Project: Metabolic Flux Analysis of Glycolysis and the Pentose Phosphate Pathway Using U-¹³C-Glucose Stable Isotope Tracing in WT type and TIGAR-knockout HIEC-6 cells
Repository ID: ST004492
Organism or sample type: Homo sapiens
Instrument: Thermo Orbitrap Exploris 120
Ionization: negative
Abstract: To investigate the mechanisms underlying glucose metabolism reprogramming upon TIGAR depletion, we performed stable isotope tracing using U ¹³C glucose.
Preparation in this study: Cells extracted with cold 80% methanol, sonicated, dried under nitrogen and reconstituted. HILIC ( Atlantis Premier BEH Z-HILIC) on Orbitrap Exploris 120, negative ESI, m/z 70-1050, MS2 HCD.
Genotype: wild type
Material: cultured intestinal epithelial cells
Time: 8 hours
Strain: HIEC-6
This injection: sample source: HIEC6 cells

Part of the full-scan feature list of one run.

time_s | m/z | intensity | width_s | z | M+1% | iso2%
156 | 146.9660 | 3.0e5 | 5 | - | - | -
156 | 304.9790 | 2.7e5 | 13 | - | - | -
156 | 165.8373 | 2.6e5 | 1 | - | - | -
156 | 152.0023 | 1.3e6 | 1 | - | - | -
156 | 168.8363 | 5.4e5 | 2 | - | - | -
157 | 481.9829 | 1.9e5 | 10 | - | - | -
157 | 135.8948 | 1.7e5 | 5 | - | - | -
157 | 208.0615 | 1.7e5 | 7 | 1 | 17 | -
157 | 399.9796 | 1.6e5 | 15 | - | - | -
158 | 160.9355 | 1.5e6 | 8 | 1 | 1 | 3
158 | 136.8917 | 4.6e5 | 1 | - | - | -
158 | 163.8403 | 3.7e5 | 2 | - | - | -
158 | 116.0354 | 3.7e5 | 4 | 1 | 6 | -
158 | 165.8373 | 3.6e5 | 5 | - | - | -
158 | 236.9713 | 1.2e6 | 28 | - | - | -
158 | 159.9392 | 5.7e5 | 1 | - | - | -
158 | 136.8917 | 5.1e5 | 3 | - | - | -
159 | 170.8332 | 9.9e5 | 9 | - | - | -
159 | 168.8362 | 6.3e5 | 3 | - | - | -
159 | 153.9981 | 2.7e5 | 2 | 1 | 11 | -
159 | 282.0844 | 3.7e5 | 3 | 1 | 12 | -
159 | 159.9392 | 5.7e5 | 2 | - | - | -
159 | 153.9981 | 2.8e5 | 1 | - | - | -
160 | 153.0057 | 3.9e5 | 5 | - | - | -
160 | 136.8917 | 5.7e5 | 2 | - | - | -
161 | 148.0438 | 9.1e5 | 1 | - | - | -
161 | 156.0780 | 3.8e5 | 3 | - | - | -
161 | 85.0043 | 3.1e5 | 7 | - | - | -
161 | 146.9660 | 1.8e5 | 4 | - | - | -
162 | 148.0438 | 1.3e6 | 3 | 1 | 6 | 5
162 | 276.9147 | 5.4e5 | 3 | 1 | 7 | 62
162 | 206.0024 | 2.5e5 | 4 | - | - | -
162 | 215.0231 | 2.2e5 | 3 | - | - | -
162 | 230.0468 | 7.8e5 | 4 | 1 | 8 | 5
162 | 207.0978 | 4.6e5 | 3 | 1 | 6 | -
162 | 325.0036 | 4.4e5 | 4 | 1 | 10 | 6
162 | 165.8373 | 2.8e5 | 1 | - | - | -
162 | 263.9846 | 2.4e5 | 4 | - | - | -
162 | 300.9591 | 2.0e5 | 4 | - | - | -
162 | 136.8917 | 6.3e5 | 6 | - | - | -
162 | 319.0768 | 2.4e5 | 2 | 1 | 15 | 14
162 | 174.8290 | 2.2e5 | 12 | - | - | -
162 | 324.0058 | 1.8e5 | 5 | 1 | 15 | 24
162 | 168.9894 | 2.8e5 | 19 | - | - | -
163 | 130.0874 | 9.7e5 | 2 | - | - | -
163 | 159.9392 | 5.9e5 | 3 | - | - | -
163 | 163.8403 | 3.4e5 | 2 | - | - | -
163 | 201.0255 | 5.8e5 | 21 | - | - | -
164 | 182.0129 | 1.1e6 | 2 | - | - | -
164 | 172.8302 | 4.8e5 | 9 | 1 | 13 | -
164 | 236.9528 | 1.7e5 | 13 | - | - | -
165 | 191.9838 | 5.3e5 | 25 | - | - | -
165 | 163.8403 | 3.5e5 | 8 | - | - | -
165 | 106.9808 | 2.5e5 | 4 | - | - | -
165 | 158.9394 | 1.5e6 | 1 | - | - | -
165 | 182.0129 | 1.4e6 | 2 | 1 | 6 | 5
165 | 130.0874 | 9.1e5 | 5 | - | - | -
165 | 160.9355 | 1.2e6 | 2 | - | - | -
165 | 159.9392 | 5.3e5 | 3 | - | - | -
165 | 153.9981 | 3.3e5 | 2 | - | - | -
166 | 89.0244 | 1.7e6 | 1 | - | - | -
166 | 88.0404 | 1.5e6 | 1 | - | - | -
166 | 165.8373 | 3.5e5 | 4 | - | - | -
166 | 170.8333 | 8.6e5 | 3 | - | - | -
166 | 300.1065 | 2.5e5 | 3 | 1 | 15 | -
166 | 178.8440 | 2.4e5 | 1 | - | - | -
166 | 319.0286 | 1.8e5 | 3 | 1 | 33 | -
167 | 78.9189 | 7.4e5 | 1 | - | - | -
167 | 189.0555 | 2.7e5 | 1 | - | - | -
167 | 275.0209 | 1.9e5 | 3 | - | - | -
167 | 187.0419 | 1.5e6 | 1 | - | - | -
167 | 80.9168 | 1.1e6 | 1 | - | - | -
167 | 146.0823 | 4.1e5 | 2 | - | - | -
167 | 208.9731 | 3.6e5 | 2 | - | - | -
167 | 333.1272 | 1.9e5 | 2 | - | - | -
168 | 178.8441 | 8.2e5 | 1 | - | - | -
168 | 171.0275 | 2.4e5 | 2 | - | - | -
168 | 330.1171 | 1.9e5 | 2 | - | - | -
168 | 165.8944 | 1.6e5 | 3 | - | - | -
168 | 189.0556 | 1.1e6 | 1 | 1 | 5 | 14
168 | 238.9837 | 4.0e5 | 4 | - | - | -
168 | 174.9570 | 2.9e5 | 7 | - | - | -
168 | 80.9168 | 1.3e6 | 2 | - | - | -
168 | 78.9189 | 1.2e6 | 2 | - | - | -
168 | 214.7831 | 6.1e5 | 3 | 1 | 7 | 81
168 | 85.0043 | 4.1e5 | 9 | - | - | -
168 | 258.7329 | 3.7e5 | 2 | - | - | -
168 | 260.7305 | 3.7e5 | 2 | - | - | -
168 | 203.0866 | 3.7e5 | 6 | - | - | -
168 | 100.9336 | 3.5e5 | 6 | - | - | -
168 | 209.7875 | 2.2e5 | 3 | - | - | -
168 | 241.9938 | 2.0e5 | 4 | - | - | -
168 | 218.7781 | 1.8e5 | 3 | - | - | -
168 | 207.7898 | 1.7e5 | 3 | - | - | -
168 | 180.8421 | 9.1e5 | 2 | - | - | -
168 | 186.0456 | 6.5e5 | 3 | 1 | 10 | 24
168 | 207.0582 | 5.7e5 | 4 | - | - | -
168 | 262.7283 | 2.4e5 | 2 | - | - | -
168 | 237.9859 | 2.4e5 | 4 | - | - | -
168 | 256.7353 | 1.8e5 | 2 | - | - | -
169 | 204.0481 | 1.0e6 | 5 | 1 | 5 | 4
169 | 192.0657 | 5.6e5 | 3 | - | - | -
169 | 212.7857 | 3.6e5 | 3 | - | - | -
169 | 171.0275 | 3.2e5 | 4 | - | - | -
169 | 130.0510 | 3.1e5 | 4 | - | - | -
169 | 118.0308 | 1.9e5 | 4 | - | - | -
169 | 189.0556 | 1.2e6 | 2 | 1 | 5 | 13
169 | 201.0380 | 4.9e5 | 5 | 1 | 6 | -
169 | 207.9753 | 2.7e5 | 8 | - | - | -
169 | 246.9781 | 2.4e5 | 4 | - | - | -
169 | 176.9726 | 1.9e5 | 4 | - | - | -
169 | 249.9882 | 1.8e5 | 3 | - | - | -
169 | 205.9631 | 4.3e5 | 9 | 1 | 7 | -
169 | 174.0375 | 2.9e5 | 8 | - | - | -
169 | 208.9731 | 4.6e5 | 6 | - | - | -
169 | 177.0121 | 1.7e5 | 6 | - | - | -
170 | 171.9469 | 2.9e5 | 7 | - | - | -
170 | 267.0657 | 2.1e5 | 4 | - | - | -
170 | 193.0621 | 1.2e6 | 2 | - | - | -
170 | 204.9652 | 2.9e5 | 5 | - | - | -
170 | 149.9931 | 1.6e5 | 8 | - | - | -
171 | 114.9341 | 2.2e5 | 5 | - | - | -
171 | 236.9713 | 9.2e5 | 5 | - | - | -
172 | 170.8332 | 8.0e5 | 2 | 1 | 6 | -
172 | 204.9652 | 2.4e5 | 3 | - | - | -
172 | 174.8292 | 1.8e5 | 16 | - | - | -
172 | 168.8362 | 5.0e5 | 10 | - | - | -
172 | 171.0275 | 1.9e5 | 4 | 1 | 12 | -
172 | 114.9493 | 2.9e5 | 8 | - | - | -
173 | 170.8332 | 7.4e5 | 7 | - | - | -
173 | 73.0295 | 2.1e5 | 5 | - | - | -
173 | 165.8373 | 1.8e5 | 4 | - | - | -
174 | 160.9355 | 7.8e5 | 5 | - | - | -
174 | 221.0529 | 1.9e5 | 6 | - | - | -
174 | 136.8917 | 5.0e5 | 6 | - | - | -
174 | 71.0138 | 1.6e5 | 11 | - | - | -
174 | 179.0561 | 4.0e5 | 4 | 1 | 8 | -
174 | 217.0298 | 2.0e5 | 5 | - | - | -
175 | 215.0328 | 5.7e5 | 5 | - | - | -
175 | 278.9814 | 2.5e5 | 5 | - | - | -
177 | 92.9280 | 1.6e5 | 13 | - | - | -
177 | 116.0353 | 2.7e5 | 5 | - | - | -
178 | 481.9832 | 1.8e5 | 7 | - | - | -
178 | 116.9725 | 4.7e5 | 8 | - | - | -
178 | 118.9695 | 1.7e5 | 4 | - | - | -
179 | 116.0717 | 1.0e6 | 1 | - | - | -
179 | 170.8332 | 7.0e5 | 3 | - | - | -
179 | 267.0656 | 2.7e5 | 4 | 1 | 10 | -
180 | 160.9358 | 1.0e6 | 1 | - | - | -
180 | 114.9493 | 3.6e5 | 2 | - | - | -
180 | 142.9249 | 2.8e5 | 10 | - | - | -
181 | 198.0747 | 8.5e5 | 2 | 1 | 10 | -
181 | 85.0043 | 3.6e5 | 9 | - | - | -
181 | 160.0614 | 2.0e5 | 1 | - | - | -
181 | 251.0209 | 4.6e5 | 5 | 1 | 9 | -
181 | 233.0104 | 4.0e5 | 5 | 1 | 8 | -
181 | 298.1296 | 1.9e5 | 7 | - | - | -
181 | 350.0893 | 1.3e6 | 4 | 1 | 12 | -
181 | 293.0316 | 1.1e6 | 5 | 1 | 11 | -
181 | 268.9871 | 5.0e5 | 5 | 1 | 8 | 31
181 | 208.9659 | 4.5e5 | 4 | - | - | -
181 | 255.1326 | 4.4e5 | 4 | 1 | 12 | 10
181 | 349.0914 | 2.7e5 | 4 | - | - | -
181 | 174.0303 | 2.1e5 | 6 | - | - | -
181 | 253.1445 | 1.8e5 | 7 | 1 | 19 | -
182 | 244.9426 | 1.5e6 | 5 | - | - | -
182 | 160.9355 | 1.2e6 | 2 | - | - | -
182 | 198.0748 | 9.2e5 | 4 | 1 | 9 | -
182 | 246.9396 | 9.1e5 | 4 | 1 | 6 | 17
182 | 326.0450 | 6.9e5 | 3 | 1 | 10 | 33
182 | 117.0751 | 6.8e5 | 4 | 1 | 9 | -
182 | 232.0125 | 4.7e5 | 5 | 1 | 9 | 35
182 | 289.0704 | 2.8e5 | 4 | 1 | 19 | -
182 | 226.9765 | 2.2e5 | 4 | - | - | -
182 | 432.0921 | 1.9e5 | 4 | - | - | -
182 | 274.0609 | 1.9e5 | 4 | - | - | -
182 | 251.0707 | 1.8e5 | 2 | - | - | -
182 | 210.9630 | 1.7e5 | 4 | - | - | -
182 | 292.0337 | 3.3e5 | 6 | - | - | -
182 | 139.9846 | 2.2e5 | 3 | - | - | -
182 | 136.8917 | 7.0e5 | 3 | - | - | -
182 | 100.9336 | 3.8e5 | 4 | - | - | -
182 | 265.1479 | 1.8e5 | 5 | 1 | 18 | -
182 | 114.9341 | 3.0e5 | 11 | - | - | -
182 | 142.9249 | 2.6e5 | 2 | - | - | -
183 | 160.9355 | 1.1e6 | 2 | - | - | -
184 | 168.8362 | 3.4e5 | 3 | - | - | -
184 | 136.8917 | 6.9e5 | 3 | - | - | -
184 | 170.9969 | 1.7e5 | 2 | - | - | -
185 | 160.9355 | 8.9e5 | 4 | - | - | -
185 | 135.8948 | 2.9e5 | 27 | - | - | -
185 | 136.8918 | 7.4e5 | 1 | - | - | -
185 | 163.8403 | 3.0e5 | 7 | - | - | -
187 | 136.8917 | 9.0e5 | 2 | - | - | -
187 | 163.8403 | 3.9e5 | 2 | - | - | -
188 | 168.9894 | 2.6e5 | 11 | - | - | -
188 | 199.0724 | 2.5e5 | 4 | - | - | -
188 | 92.9280 | 2.2e5 | 5 | - | - | -
188 | 117.9287 | 8.5e5 | 18 | - | - | -
188 | 89.0244 | 6.6e5 | 5 | - | - | -
188 | 165.8373 | 3.8e5 | 13 | - | - | -
188 | 114.9341 | 3.8e5 | 7 | - | - | -
188 | 161.9136 | 2.7e5 | 1 | - | - | -
188 | 187.8848 | 2.6e5 | 5 | - | - | -
188 | 118.9269 | 2.5e5 | 11 | - | - | -
188 | 154.9474 | 2.2e5 | 5 | - | - | -
188 | 181.0288 | 2.0e5 | 1 | - | - | -
188 | 481.9833 | 1.9e5 | 11 | - | - | -
188 | 189.8818 | 1.7e5 | 4 | - | - | -
188 | 211.9292 | 3.9e5 | 13 | - | - | -
188 | 85.0043 | 2.8e5 | 9 | - | - | -
188 | 118.9695 | 1.6e5 | 7 | - | - | -
189 | 92.0345 | 5.8e5 | 7 | - | - | -
190 | 191.9838 | 6.5e5 | 29 | - | - | -
190 | 170.8332 | 5.6e5 | 1 | - | - | -
190 | 238.9688 | 2.3e5 | 33 | - | - | -
190 | 117.9287 | 6.5e5 | 1 | - | - | -
190 | 142.9249 | 2.7e5 | 10 | - | - | -
190 | 199.0724 | 7.1e5 | 2 | 1 | 9 | -
190 | 216.8538 | 4.9e5 | 2 | - | - | -
190 | 114.9493 | 3.8e5 | 14 | - | - | -
190 | 317.9768 | 2.5e5 | 14 | - | - | -
190 | 136.8917 | 8.1e5 | 4 | - | - | -
190 | 159.9392 | 5.6e5 | 9 | 1 | 6 | -
190 | 89.0245 | 5.1e5 | 2 | - | - | -
191 | 116.0628 | 2.6e5 | 2 | - | - | -
192 | 168.9894 | 2.5e5 | 9 | - | - | -
192 | 196.0591 | 2.6e5 | 4 | - | - | -
192 | 206.9503 | 2.2e5 | 4 | - | - | -
192 | 201.0255 | 6.7e5 | 15 | - | - | -
192 | 346.0580 | 3.9e5 | 2 | 1 | 13 | 26
192 | 307.1122 | 3.6e5 | 7 | - | - | -
192 | 322.0136 | 3.3e5 | 2 | 1 | 13 | 39
192 | 242.9269 | 1.4e6 | 4 | 1 | 6 | 62
192 | 217.0030 | 1.1e6 | 15 | 1 | 7 | -
192 | 291.0159 | 6.3e5 | 4 | 1 | 14 | 12
192 | 266.9714 | 3.5e5 | 4 | 1 | 10 | 38
192 | 290.0181 | 2.2e5 | 5 | 1 | 10 | 43
192 | 249.0053 | 2.1e5 | 5 | - | - | -
193 | 119.0350 | 2.3e5 | 2 | - | - | -
193 | 136.8917 | 6.4e5 | 7 | - | - | -
193 | 92.0345 | 4.4e5 | 4 | - | - | -
194 | 170.8332 | 6.3e5 | 4 | 1 | 6 | 47
194 | 168.8362 | 3.8e5 | 7 | - | - | -
195 | 170.8333 | 5.7e5 | 2 | 1 | 7 | 52
195 | 85.0043 | 2.5e5 | 5 | - | - | -
195 | 236.9528 | 2.3e5 | 19 | - | - | -
195 | 229.1346 | 2.2e5 | 7 | 1 | 18 | -
195 | 195.9058 | 5.1e5 | 23 | - | - | -
195 | 189.0405 | 2.8e5 | 2 | - | - | -
195 | 192.9114 | 1.9e5 | 21 | - | - | -
196 | 206.0492 | 7.4e5 | 3 | 1 | 9 | 20
196 | 181.0289 | 7.0e5 | 2 | 1 | 5 | 6
196 | 152.0023 | 3.7e5 | 2 | - | - | -
196 | 114.9341 | 3.3e5 | 6 | - | - | -
196 | 116.0353 | 1.8e5 | 4 | - | - | -
196 | 378.0105 | 3.3e5 | 5 | - | - | -
196 | 146.0459 | 3.3e5 | 1 | - | - | -
196 | 356.0285 | 3.2e5 | 4 | - | - | -
196 | 93.0346 | 3.1e5 | 3 | - | - | -
196 | 312.9316 | 1.7e5 | 3 | - | - | -
197 | 163.0401 | 1.3e6 | 3 | 1 | 9 | -
197 | 454.0347 | 8.6e5 | 2 | 1 | 23 | 36
197 | 202.0485 | 8.3e5 | 4 | 1 | 11 | -
197 | 238.0252 | 6.4e5 | 3 | 1 | 10 | 35
197 | 249.9813 | 4.4e5 | 3 | 1 | 8 | -
197 | 478.0792 | 3.2e5 | 3 | 1 | 22 | -
197 | 315.9305 | 2.3e5 | 3 | - | - | -
197 | 222.0554 | 2.3e5 | 3 | - | - | -
197 | 118.9269 | 2.1e5 | 12 | - | - | -
197 | 313.9336 | 2.0e5 | 3 | - | - | -
197 | 500.0608 | 1.9e5 | 4 | - | - | -
197 | 176.8953 | 1.7e5 | 20 | - | - | -
197 | 217.9915 | 1.1e6 | 2 | 1 | 10 | 4
197 | 265.0442 | 1.0e6 | 2 | 1 | 11 | -
197 | 262.0697 | 8.4e5 | 4 | 1 | 13 | -
197 | 117.9287 | 6.4e5 | 7 | - | - | -
197 | 405.1044 | 5.8e5 | 3 | 1 | 20 | -
197 | 296.0075 | 5.0e5 | 4 | 1 | 13 | 51
197 | 417.0602 | 4.5e5 | 3 | 1 | 12 | 38
197 | 119.0502 | 4.3e5 | 3 | 1 | 11 | -
197 | 102.0196 | 4.0e5 | 2 | 1 | 15 | -
197 | 399.0963 | 4.0e5 | 2 | 1 | 23 | -
197 | 284.0517 | 3.7e5 | 5 | - | - | -
197 | 599.1318 | 3.2e5 | 2 | 1 | 30 | -
197 | 421.0783 | 3.0e5 | 3 | 1 | 18 | -
197 | 238.9128 | 2.9e5 | 24 | - | - | -
197 | 218.0225 | 1.9e5 | 5 | 1 | 17 | -
197 | 297.0053 | 1.9e5 | 4 | - | - | -
197 | 308.9376 | 1.5e6 | 4 | 1 | 10 | 66
197 | 357.0263 | 5.8e5 | 4 | - | - | -
197 | 621.1138 | 2.2e5 | 2 | 1 | 36 | -
197 | 146.0459 | 7.0e5 | 2 | 1 | 13 | 4
197 | 100.9336 | 3.8e5 | 3 | - | - | -
197 | 192.0336 | 3.1e5 | 3 | - | - | -
197 | 265.0499 | 2.7e5 | 2 | - | - | -
197 | 115.9207 | 2.4e5 | 3 | - | - | -
197 | 231.0235 | 1.8e5 | 2 | - | - | -
198 | 187.0919 | 1.7e6 | 1 | - | - | -
198 | 379.0082 | 3.9e5 | 5 | 1 | 13 | -
198 | 223.0686 | 1.3e6 | 1 | - | - | -
198 | 313.0136 | 2.6e5 | 3 | 1 | 16 | -
198 | 121.0295 | 2.6e5 | 5 | - | - | -
199 | 383.1769 | 1.2e6 | 2 | - | - | -
199 | 114.9341 | 3.1e5 | 5 | - | - | -
199 | 382.1806 | 2.8e5 | 2 | - | - | -
199 | 376.1604 | 2.7e5 | 2 | - | - | -
199 | 377.1567 | 1.2e6 | 2 | 1 | 8 | -
199 | 217.0484 | 6.1e5 | 3 | - | - | -
199 | 92.0345 | 4.3e5 | 2 | - | - | -
199 | 287.0172 | 4.1e5 | 3 | 1 | 11 | -
199 | 159.9392 | 3.6e5 | 6 | - | - | -
199 | 186.0885 | 2.4e5 | 3 | - | - | -
199 | 219.0455 | 2.2e5 | 3 | - | - | -
199 | 371.1366 | 2.1e5 | 2 | 1 | 21 | -
199 | 78.9189 | 1.6e5 | 3 | - | - | -
200 | 225.0656 | 6.2e5 | 3 | - | - | -
200 | 280.9970 | 2.1e5 | 3 | - | - | -
200 | 160.9360 | 4.7e5 | 1 | - | - | -
200 | 236.9768 | 3.5e5 | 35 | 1 | 22 | -
200 | 235.9788 | 2.1e5 | 32 | - | - | -
200 | 191.9838 | 6.3e5 | 6 | - | - | -
200 | 117.9287 | 6.0e5 | 2 | - | - | -
200 | 136.8917 | 5.6e5 | 2 | - | - | -
200 | 190.9860 | 2.8e5 | 32 | - | - | -
201 | 317.9768 | 2.2e5 | 4 | 1 | 17 | -
201 | 481.9835 | 2.0e5 | 3 | - | - | -
201 | 399.9796 | 1.7e5 | 4 | - | - | -
201 | 85.0043 | 2.8e5 | 3 | - | - | -
201 | 218.9583 | 2.6e5 | 7 | - | - | -
202 | 285.0015 | 6.4e5 | 2 | - | - | -
202 | 92.0345 | 5.7e5 | 1 | - | - | -
202 | 190.9860 | 2.5e5 | 2 | - | - | -
202 | 119.9470 | 1.9e5 | 4 | - | - | -
202 | 210.9314 | 1.8e5 | 5 | - | - | -
202 | 174.8291 | 5.0e5 | 1 | - | - | -
202 | 211.9292 | 4.0e5 | 4 | 1 | 7 | 41
202 | 187.8848 | 2.7e5 | 1 | - | - | -
202 | 74.0239 | 2.4e5 | 2 | - | - | -
202 | 174.8271 | 2.1e5 | 2 | - | - | -
202 | 189.8818 | 1.8e5 | 1 | - | - | -
203 | 197.8079 | 1.1e6 | 1 | - | - | -
203 | 195.8108 | 8.6e5 | 4 | - | - | -
203 | 155.8656 | 6.6e5 | 1 | - | - | -
203 | 170.8293 | 1.7e6 | 1 | - | - | -
203 | 302.0517 | 1.3e6 | 1 | - | - | -
203 | 216.8538 | 1.1e6 | 1 | - | - | -
203 | 153.8686 | 9.3e5 | 1 | - | - | -
203 | 258.1096 | 7.2e5 | 1 | - | - | -
203 | 268.8008 | 6.8e5 | 1 | - | - | -
203 | 180.8596 | 6.6e5 | 1 | - | - | -
203 | 144.8697 | 6.6e5 | 1 | - | - | -
203 | 240.0514 | 6.3e5 | 1 | - | - | -
203 | 177.8599 | 5.5e5 | 1 | - | - | -
203 | 195.9058 | 5.1e5 | 2 | - | - | -
203 | 138.8901 | 4.9e5 | 1 | - | - | -
203 | 271.0928 | 4.8e5 | 1 | - | - | -
203 | 96.9221 | 4.2e5 | 1 | - | - | -
203 | 174.8609 | 4.2e5 | 1 | - | - | -
203 | 270.7978 | 3.8e5 | 2 | - | - | -
203 | 132.0303 | 3.3e5 | 1 | - | - | -
203 | 234.8023 | 3.3e5 | 1 | - | - | -
203 | 181.0719 | 2.8e5 | 1 | - | - | -
203 | 348.9327 | 2.7e5 | 1 | - | - | -
203 | 320.0622 | 2.6e5 | 2 | - | - | -
203 | 179.8601 | 2.5e5 | 1 | - | - | -
203 | 102.0197 | 2.3e5 | 1 | - | - | -
203 | 217.8538 | 2.3e5 | 1 | - | - | -
203 | 238.9129 | 2.1e5 | 1 | - | - | -
203 | 150.8872 | 1.9e5 | 2 | - | - | -
203 | 176.8591 | 1.7e5 | 1 | - | - | -
203 | 118.8997 | 1.6e5 | 1 | - | - | -
203 | 129.8690 | 1.6e5 | 2 | - | - | -
203 | 129.8707 | 1.6e5 | 2 | - | - | -
203 | 289.0500 | 1.8e6 | 1 | - | - | -
203 | 201.0710 | 1.5e6 | 1 | 1 | 19 | 20
203 | 220.0495 | 1.1e6 | 1 | - | - | -
203 | 78.9590 | 9.0e5 | 1 | - | - | -
203 | 130.8893 | 8.9e5 | 2 | - | - | -
203 | 128.8922 | 8.5e5 | 1 | - | - | -
203 | 325.0266 | 7.4e5 | 1 | - | - | -
203 | 142.9729 | 5.8e5 | 9 | - | - | -
203 | 283.0299 | 5.5e5 | 1 | - | - | -
203 | 195.0437 | 5.4e5 | 2 | - | - | -
203 | 216.0361 | 4.5e5 | 4 | - | - | -
203 | 198.9543 | 4.0e5 | 1 | - | - | -
203 | 182.8565 | 2.7e5 | 1 | - | - | -
203 | 182.8617 | 2.5e5 | 1 | - | - | -
203 | 118.0412 | 1.9e5 | 3 | - | - | -
203 | 154.9475 | 1.8e5 | 2 | - | - | -
203 | 606.9771 | 1.6e5 | 2 | - | - | -
203 | 197.9732 | 2.3e5 | 10 | - | - | -
203 | 183.0662 | 2.2e5 | 3 | - | - | -
204 | 140.9759 | 4.5e5 | 10 | - | - | -
204 | 695.9980 | 2.1e5 | 6 | - | - | -
204 | 837.0078 | 2.1e5 | 1 | - | - | -
204 | 835.3431 | 1.7e5 | 2 | - | - | -
204 | 160.8420 | 1.1e6 | 3 | - | - | -
204 | 116.9289 | 5.9e5 | 2 | - | - | -
205 | 220.0496 | 1.1e6 | 4 | - | - | -
